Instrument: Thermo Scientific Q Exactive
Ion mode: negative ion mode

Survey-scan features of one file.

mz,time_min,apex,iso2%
232.951,9.93,4.2e4,-
250.981,9.93,3.9e4,-
219.077,9.95,1.3e5,-
174.056,9.95,9.1e4,-
130.051,9.95,9.0e4,-
374.992,9.95,8.0e4,-
165.022,9.95,6.7e4,-
99.009,9.95,6.7e4,-
236.992,9.95,6.1e4,-
159.886,9.95,4.9e4,-
183.069,9.95,4.8e4,-
174.954,9.95,4.2e4,-
202.987,9.95,4.0e4,-
224.165,9.97,4.2e5,-
123.048,9.97,1.7e5,-
87.009,9.97,1.7e5,-
200.023,9.97,9.9e4,-
161.035,9.97,9.5e4,-
120.020,9.97,9.4e4,-
223.020,9.97,7.7e4,-
123.989,9.97,5.6e4,-
164.035,9.97,5.1e4,-
193.910,9.97,4.2e4,-
116.035,10.00,4.2e5,-
119.035,10.00,1.8e5,-
150.056,10.00,1.3e5,-
74.024,10.00,1.2e5,-
114.019,10.00,9.4e4,-
216.900,10.00,9.1e4,-
102.056,10.00,8.1e4,-
124.051,10.00,7.6e4,-
156.912,10.00,6.1e4,-
167.071,10.00,5.5e4,-
84.009,10.00,5.1e4,-
167.065,10.00,5.0e4,-
314.945,10.00,4.9e4,-
123.020,10.00,4.7e4,-
240.996,10.00,4.0e4,-
128.072,10.02,2.3e5,-
226.801,10.02,1.2e5,-
154.062,10.02,1.1e5,-
226.120,10.02,1.0e5,-
215.015,10.02,9.1e4,-
254.143,10.02,8.1e4,-
304.052,10.02,5.7e4,-
446.065,10.02,5.3e4,-
197.048,10.02,4.7e4,-
208.110,10.02,4.5e4,-
112.999,10.02,4.3e4,-
236.971,10.02,4.2e4,-
336.148,10.04,2.7e5,-
286.088,10.04,2.2e5,-
105.979,10.04,6.2e4,-
80.917,10.04,4.8e4,-
346.035,10.04,4.5e4,-
128.045,10.04,4.5e4,-
110.024,10.04,4.3e4,-
131.137,10.07,2.6e5,-
213.093,10.07,1.9e5,-
227.985,10.07,1.3e5,-
214.069,10.07,9.9e4,-
136.040,10.07,9.7e4,-
171.830,10.07,7.7e4,-
190.050,10.07,6.5e4,-
144.066,10.07,6.3e4,-
118.975,10.07,4.7e4,-
155.874,10.09,3.2e5,-
215.065,10.09,1.6e5,-
227.075,10.09,1.5e5,-
236.105,10.09,1.5e5,-
338.164,10.09,1.4e5,-
228.064,10.09,1.2e5,-
157.872,10.09,1.1e5,-
123.858,10.09,1.1e5,-
138.860,10.09,1.0e5,-
314.155,10.09,9.8e4,-
512.225,10.09,9.3e4,-
100.004,10.09,7.1e4,-
115.040,10.11,4.0e5,-
317.139,10.11,3.6e5,-
92.928,10.11,3.5e5,-
285.157,10.11,3.3e5,-
167.836,10.11,3.3e5,-
430.223,10.11,2.7e5,-
169.833,10.11,2.7e5,-
204.055,10.11,2.7e5,-
221.018,10.11,2.5e5,-
188.046,10.11,2.5e5,-
224.803,10.11,2.3e5,-
233.056,10.11,1.9e5,-
136.861,10.11,1.8e5,-
251.115,10.11,1.6e5,-
222.021,10.11,1.4e5,-
414.246,10.11,1.4e5,-
264.031,10.11,1.4e5,-
124.905,10.11,1.4e5,-
137.035,10.11,1.2e5,-
423.286,10.11,1.1e5,-
382.117,10.11,1.0e5,-
399.142,10.11,9.7e4,-
377.122,10.11,9.6e4,-
335.105,10.11,8.7e4,-
251.111,10.11,8.2e4,-
323.156,10.11,7.6e4,-
252.108,10.11,7.3e4,-
145.050,10.11,7.1e4,-
355.093,10.11,6.8e4,-
384.114,10.11,6.7e4,-
123.989,10.11,6.2e4,-
448.195,10.11,5.9e4,-
246.066,10.14,4.1e5,-
343.172,10.14,3.2e5,-
221.800,10.14,2.2e5,-
269.121,10.14,1.5e5,-
149.024,10.14,1.3e5,-
370.079,10.14,1.2e5,-
171.832,10.14,1.1e5,-
299.137,10.14,1.1e5,-
441.153,10.14,1.1e5,-
225.795,10.14,1.0e5,-
365.166,10.14,8.0e4,-
294.093,10.14,7.6e4,-
270.081,10.14,5.7e4,-
110.036,10.14,5.5e4,-
198.954,10.14,5.5e4,-
229.983,10.14,5.5e4,-
309.170,10.14,4.8e4,-
124.004,10.14,4.2e4,-
168.066,10.16,3.7e5,-
77.015,10.16,2.5e5,-
146.045,10.16,2.2e5,-
223.798,10.16,2.1e5,-
148.906,10.16,2.1e5,-
170.079,10.16,2.1e5,-
306.049,10.16,1.6e5,-
265.074,10.16,1.2e5,-
123.946,10.16,1.1e5,-
216.830,10.16,1.0e5,-
122.024,10.16,9.7e4,-
118.969,10.16,8.6e4,-
214.083,10.16,8.3e4,-
157.871,10.16,8.1e4,-
304.024,10.16,7.2e4,-
159.869,10.16,7.0e4,-
115.939,10.16,5.9e4,-
379.118,10.16,5.2e4,-
345.170,10.16,4.9e4,-
425.175,10.16,4.7e4,-
234.088,10.16,4.5e4,-
212.834,10.18,4.3e5,-
214.833,10.18,3.5e5,-
103.040,10.18,2.0e5,-
150.948,10.18,1.2e5,-
108.937,10.18,9.9e4,-
205.867,10.18,8.5e4,-
252.083,10.18,8.5e4,-
274.096,10.18,7.1e4,-
102.019,10.18,7.0e4,-
171.957,10.18,6.3e4,-
470.215,10.18,6.1e4,-
383.111,10.18,5.9e4,-
144.111,10.18,5.1e4,-
273.102,10.18,5.0e4,-
308.044,10.18,4.5e4,-
116.035,10.21,3.3e5,-
328.069,10.21,1.2e5,-
267.090,10.21,9.6e4,-
354.102,10.21,6.5e4,-
312.038,10.21,5.0e4,-
128.900,10.21,4.4e4,-
145.050,10.23,6.8e4,-
165.022,10.23,5.6e4,-
101.006,10.23,4.0e4,-
128.072,10.25,2.9e5,-
122.025,10.25,7.1e4,-
131.994,10.25,6.6e4,-
153.922,10.25,6.5e4,-
153.066,10.25,4.8e4,-
213.015,10.28,4.5e4,-
134.024,10.28,4.1e4,-
156.912,10.28,3.9e4,-
199.055,10.30,3.6e5,-
90.971,10.30,2.0e5,-
286.078,10.30,7.4e4,-
148.101,10.35,2.7e5,-
147.986,10.35,2.6e5,-
158.939,10.35,1.0e5,-
377.106,10.35,4.1e4,-
175.984,10.37,3.4e5,-
149.043,10.37,1.6e5,-
244.031,10.37,1.0e5,-
206.002,10.39,1.7e5,-
100.040,10.39,1.5e5,-
319.076,10.39,9.0e4,-
188.036,10.39,8.3e4,-
141.071,10.39,7.0e4,-
149.040,10.39,6.7e4,-
301.120,10.39,6.5e4,-
123.946,10.39,5.7e4,-
217.106,10.39,5.6e4,-
